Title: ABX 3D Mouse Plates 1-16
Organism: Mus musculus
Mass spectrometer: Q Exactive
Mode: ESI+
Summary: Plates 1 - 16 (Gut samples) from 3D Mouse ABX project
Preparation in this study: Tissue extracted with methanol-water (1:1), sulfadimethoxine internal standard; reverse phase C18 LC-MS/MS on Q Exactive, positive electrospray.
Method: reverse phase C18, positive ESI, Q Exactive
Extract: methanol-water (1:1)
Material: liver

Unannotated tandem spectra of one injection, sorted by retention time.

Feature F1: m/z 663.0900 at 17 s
Peak  Mass  RelativeIntensity
1  158.9222  999
2  527.1589  234
3  136.0620  107
4  543.1317  106

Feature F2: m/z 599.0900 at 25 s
Peak  Mass  RelativeIntensity
1  335.0064  999
2  216.9786  889
3  467.0510  235
4  198.9683  42
5  336.0080  40

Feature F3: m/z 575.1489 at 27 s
Peak  Mass  RelativeIntensity
1  159.0279  999
2  175.0230  630
3  307.0656  555
4  291.0697  294
5  136.0620  199

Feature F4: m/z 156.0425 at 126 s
Peak  Mass  RelativeIntensity
1  156.0423  999
2  113.9638  477
3  72.9375  400
4  131.9744  219
5  74.0968  186
6  132.9588  134
7  90.9477  129
8  150.9689  127
9  130.0625  116
10  88.9686  28
11  115.9642  26
12  70.9581  25
13  110.0712  24

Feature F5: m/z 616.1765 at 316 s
Peak  Mass  RelativeIntensity
1  616.1783  999
2  557.1636  671
3  498.1509  234
4  210.2376  45
5  133.9523  39
6  124.8608  38
7  259.1498  37

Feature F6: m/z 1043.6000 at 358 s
Peak  Mass  RelativeIntensity
1  146.9820  999
2  86.0967  452
3  483.2460  368
4  542.3229  365
5  184.0734  182
6  337.2742  180
7  543.3241  49
8  136.0758  43
9  81.0698  42

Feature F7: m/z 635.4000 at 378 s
Peak  Mass  RelativeIntensity
1  104.1070  999
2  518.3160  143
3  459.2520  122
4  206.9097  81
5  381.7816  80
6  547.6719  78
7  524.3389  74
8  60.8926  68

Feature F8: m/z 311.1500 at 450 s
Peak  Mass  RelativeIntensity
1  189.0059  999
2  174.9904  488
3  185.0110  432
4  203.0215  416
5  131.0003  352
6  143.0002  271
7  199.0265  210
8  170.9949  170
9  157.0163  139
10  195.0686  132
11  181.0528  125
12  116.9848  120
13  140.9843  119
14  153.0212  113
15  145.0157  102
16  209.0839  91
17  167.0366  83
18  217.0376  77
19  171.0314  76
20  213.0424  75

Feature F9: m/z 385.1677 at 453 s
Peak  Mass  RelativeIntensity
1  189.0060  999
2  385.1679  840
3  174.9905  442
4  170.9959  337
5  140.9846  324
6  143.0006  259
7  185.0107  248
8  223.0266  235
9  215.0221  193
10  191.0003  191
11  209.0113  172
12  157.0164  171
13  169.0160  170
14  186.9903  156
15  167.0003  156
16  211.0274  150
17  203.0213  145
18  231.0685  96
19  201.0056  95
20  191.0367  95
21  275.0577  86
22  177.0218  86

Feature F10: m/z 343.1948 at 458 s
Peak  Mass  RelativeIntensity
1  343.1955  999
2  115.9643  108
3  83.0304  69
4  228.4318  69
5  56.4377  67
6  158.2813  60
7  56.6530  54

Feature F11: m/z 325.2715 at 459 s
Peak  Mass  RelativeIntensity
1  325.2715  999
2  261.8947  305
3  233.8988  210
4  243.8867  77
5  227.0650  58
6  116.9720  55
7  146.1568  49
8  53.0837  47
9  143.0706  47

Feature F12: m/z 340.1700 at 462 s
Peak  Mass  RelativeIntensity
1  191.0010  999
2  176.9854  485
3  205.0168  310
4  227.0380  296
5  187.0063  280
6  172.9905  230
7  241.0528  194
8  132.9956  179
9  144.9959  158
10  159.0116  155
11  192.0026  152
12  201.0222  142
13  171.0116  141
14  142.9804  134
15  169.0321  128
16  213.0215  119
17  185.0271  116
18  340.1667  112
19  337.1473  108
20  183.0480  103
21  155.0164  100
22  217.0163  91

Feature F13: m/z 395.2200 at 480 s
Peak  Mass  RelativeIntensity
1  331.1782  999
2  174.9900  986
3  189.0059  973
4  173.0107  634
5  349.1882  592
6  177.0061  542
7  116.9722  479
8  158.9947  443
9  313.1665  412
10  116.9845  377
11  203.0215  327
12  131.0001  315
13  145.0160  291
14  167.0368  252
15  199.0268  242
16  181.0523  241
17  187.0263  154
18  191.0213  151
19  185.0113  151
20  209.0833  141
21  143.0000  128
22  195.0672  108

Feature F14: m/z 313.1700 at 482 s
Peak  Mass  RelativeIntensity
1  174.9902  999
2  189.0058  828
3  116.9846  382
4  131.0004  374
5  177.0058  306
6  173.0106  288
7  115.9642  284
8  157.0164  163
9  145.0160  146
10  170.9950  139
11  158.9950  130
12  140.9847  129
13  143.0006  126
14  199.0268  115
15  134.9953  110
16  187.0271  106
17  203.0215  100
18  167.0371  99
19  218.8691  98
20  185.0101  92
21  217.0395  89
22  171.0332  82

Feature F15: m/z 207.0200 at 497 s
Peak  Mass  RelativeIntensity
1  115.9643  999
2  133.9749  312
3  184.0020  105
4  116.9721  52
5  165.9914  51

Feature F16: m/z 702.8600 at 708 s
Peak  Mass  RelativeIntensity
1  226.9519  999
2  90.9767  487
3  158.9643  473
4  362.9268  113
5  294.9395  52

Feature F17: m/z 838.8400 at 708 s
Peak  Mass  RelativeIntensity
1  226.9519  999
2  158.9643  541
3  90.9767  338
4  362.9266  184
5  430.9151  98

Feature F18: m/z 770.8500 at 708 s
Peak  Mass  RelativeIntensity
1  226.9516  999
2  158.9642  724
3  90.9767  530
4  362.9265  82
5  657.1495  63
6  363.1677  51
7  201.1846  50
8  121.1553  48
9  194.8433  47
10  169.9925  47
11  84.1180  44
12  142.0902  43
